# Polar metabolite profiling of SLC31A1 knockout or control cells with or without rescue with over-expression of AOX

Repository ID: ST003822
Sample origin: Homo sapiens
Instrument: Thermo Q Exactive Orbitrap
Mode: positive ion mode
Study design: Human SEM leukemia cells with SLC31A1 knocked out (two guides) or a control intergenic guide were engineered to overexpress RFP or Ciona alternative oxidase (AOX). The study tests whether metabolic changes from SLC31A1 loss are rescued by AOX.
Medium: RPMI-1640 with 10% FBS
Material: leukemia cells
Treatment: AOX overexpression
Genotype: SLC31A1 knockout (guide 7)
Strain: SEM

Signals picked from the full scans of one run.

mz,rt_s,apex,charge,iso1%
375.052,664,6.5e4,-,-
321.081,664,5.3e4,-,-
462.145,664,4.8e4,-,-
467.113,664,4.8e4,-,-
195.029,664,4.6e4,-,-
559.197,664,4.2e4,-,-
153.018,664,3.5e4,-,-
168.012,664,3.5e4,-,-
158.081,664,3.1e4,-,-
327.079,665,2.8e5,-,-
472.129,665,2.4e5,-,-
243.050,665,2.3e5,-,-
350.155,665,1.1e5,-,-
498.145,665,6.4e4,-,-
463.089,665,5.0e4,-,-
287.087,665,4.4e4,-,-
457.058,665,3.7e4,-,-
137.023,665,3.6e4,-,-
495.111,665,3.3e4,-,-
470.079,667,4.0e5,1,18
403.084,667,9.3e4,-,-
206.114,667,7.4e4,-,-
343.053,667,5.3e4,-,-
186.112,667,4.3e4,-,-
268.967,667,3.1e4,-,-
355.097,669,8.2e4,-,-
265.055,669,6.3e4,-,-
266.134,670,7.7e4,-,-
412.108,670,7.1e4,-,-
482.996,670,4.1e4,-,-
181.009,672,2.3e5,-,-
426.006,672,2.1e5,-,-
252.993,672,1.8e5,-,-
288.071,672,9.9e4,-,-
310.076,672,9.2e4,-,-
201.135,672,5.6e4,-,-
473.132,672,4.9e4,-,-
354.083,673,2.0e5,-,-
330.029,673,8.1e4,-,-
112.051,673,8.1e4,-,-
460.130,673,5.9e4,-,-
353.087,673,5.5e4,-,-
465.085,673,3.9e4,-,-
496.110,673,3.6e4,-,-
176.092,673,3.6e4,-,-
179.064,673,3.3e4,-,-
346.087,675,3.9e5,1,13
458.114,675,7.0e4,-,-
477.099,675,3.7e4,-,-
132.102,675,3.6e4,-,-
359.038,676,5.8e4,-,-
210.105,676,4.6e4,-,-
430.119,676,3.9e4,-,-
823.759,676,3.8e4,-,-
202.119,678,1.6e5,-,-
236.124,678,1.1e5,-,-
291.032,678,6.8e4,-,-
276.118,678,6.0e4,-,-
175.144,678,5.9e4,-,-
422.091,678,5.0e4,-,-
184.116,678,4.9e4,-,-
290.146,678,4.4e4,-,-
383.092,679,1.7e5,-,-
746.095,679,1.5e5,1,27
529.080,679,6.5e4,-,-
417.064,679,5.5e4,-,-
303.032,679,5.4e4,-,-
329.048,679,5.1e4,-,-
444.077,679,4.9e4,-,-
216.050,679,4.2e4,-,-
287.038,679,3.6e4,-,-
344.108,681,3.4e5,1,13
706.078,681,1.1e5,-,-
706.507,681,6.9e4,-,-
267.119,681,6.3e4,-,-
556.148,681,4.6e4,-,-
431.092,681,3.3e4,-,-
507.097,682,1.5e5,-,-
328.087,682,1.4e5,-,-
369.053,682,1.2e5,-,-
645.127,682,1.1e5,-,-
706.364,682,8.3e4,-,-
420.085,682,6.5e4,-,-
282.082,682,4.9e4,-,-
467.114,682,3.8e4,-,-
360.053,682,3.7e4,-,-
168.085,682,3.5e4,-,-
242.642,684,2.8e5,2,30
247.056,684,2.7e5,-,-
706.221,684,1.5e5,-,-
247.045,684,1.3e5,-,-
618.069,684,1.2e5,-,-
165.051,684,1.2e5,-,-
82.014,684,8.0e4,-,-
315.067,684,8.0e4,-,-
199.108,684,7.8e4,-,-
484.276,684,7.3e4,-,-
184.100,684,6.2e4,-,-
400.087,684,6.0e4,-,-
171.029,684,5.6e4,-,-
988.310,684,5.1e4,-,-
506.077,684,4.6e4,-,-
331.065,684,3.6e4,-,-
190.035,684,3.6e4,-,-
384.112,684,3.5e4,-,-
705.791,684,3.2e4,-,-
443.051,685,2.9e5,1,26
617.944,685,1.6e5,-,-
213.036,685,1.1e5,-,-
238.038,685,9.4e4,-,-
323.045,685,8.3e4,-,-
617.818,685,8.2e4,2,116
254.062,685,8.2e4,-,-
705.935,685,7.9e4,-,-
200.041,685,7.6e4,-,-
460.077,685,6.8e4,-,-
270.002,685,5.7e4,-,-
354.102,685,5.4e4,-,-
184.101,685,5.4e4,-,-
228.975,685,5.0e4,-,-
194.030,685,5.0e4,-,-
184.117,685,4.9e4,-,-
301.066,685,4.9e4,-,-
225.072,685,4.6e4,-,-
141.051,685,3.9e4,-,-
127.050,685,3.1e4,-,-
236.052,687,3.0e5,-,-
465.032,687,1.3e5,-,-
174.998,687,1.3e5,-,-
123.079,687,1.1e5,-,-
182.078,687,1.1e5,-,-
255.009,687,8.6e4,-,-
156.991,687,7.8e4,-,-
274.041,687,6.0e4,-,-
434.091,687,5.6e4,-,-
486.125,687,5.5e4,-,-
617.692,687,5.0e4,-,-
193.009,687,4.9e4,-,-
207.061,687,4.6e4,-,-
238.049,687,4.5e4,-,-
618.146,687,3.6e4,-,-
158.986,687,3.3e4,-,-
211.019,688,7.5e4,-,-
286.055,688,5.7e4,-,-
289.066,688,4.7e4,-,-
493.059,688,3.8e4,-,-
618.194,690,1.0e5,-,-
117.114,690,7.3e4,-,-
410.072,690,6.3e4,-,-
427.085,690,5.4e4,-,-
207.109,690,5.1e4,-,-
388.047,690,4.7e4,-,-
988.510,690,3.9e4,-,-
428.082,692,1.4e5,-,-
376.086,692,1.4e5,-,-
333.056,692,3.5e4,-,-
190.119,693,1.4e5,-,-
359.059,693,1.1e5,-,-
495.095,693,9.5e4,-,-
404.117,693,5.2e4,-,-
823.593,693,4.5e4,-,-
459.112,693,4.4e4,-,-
152.071,693,3.5e4,-,-
203.150,695,2.8e5,1,9
590.088,695,1.1e5,-,-
557.125,695,4.0e4,-,-
405.063,695,3.6e4,-,-
613.154,696,2.0e5,1,27
449.089,696,1.1e5,-,-
490.140,696,9.4e4,-,-
220.093,696,8.0e4,-,-
246.108,696,4.4e4,-,-
259.093,696,4.3e4,-,-
616.158,696,3.8e4,-,-
540.101,696,3.1e4,-,-
454.096,698,3.1e5,-,-
343.065,698,7.8e4,-,-
445.096,698,7.7e4,-,-
603.140,698,4.0e4,-,-
409.096,699,2.6e5,-,-
97.028,699,5.5e4,-,-
309.227,699,4.8e4,-,-
630.147,699,4.2e4,-,-
641.145,699,3.8e4,-,-
554.132,699,3.2e4,-,-
263.087,701,2.9e5,-,-
411.112,701,2.7e5,-,-
249.072,701,1.7e5,-,-
340.122,701,1.4e5,-,-
245.077,701,1.3e5,-,-
332.974,701,5.1e4,-,-
355.065,701,4.4e4,-,-
705.791,701,4.2e4,-,-
190.082,701,3.6e4,-,-
179.064,701,3.5e4,-,-
215.081,702,5.6e4,-,-
830.587,702,5.6e4,-,-
184.102,702,4.1e4,-,-
142.939,702,3.9e4,-,-
333.021,702,3.2e4,-,-
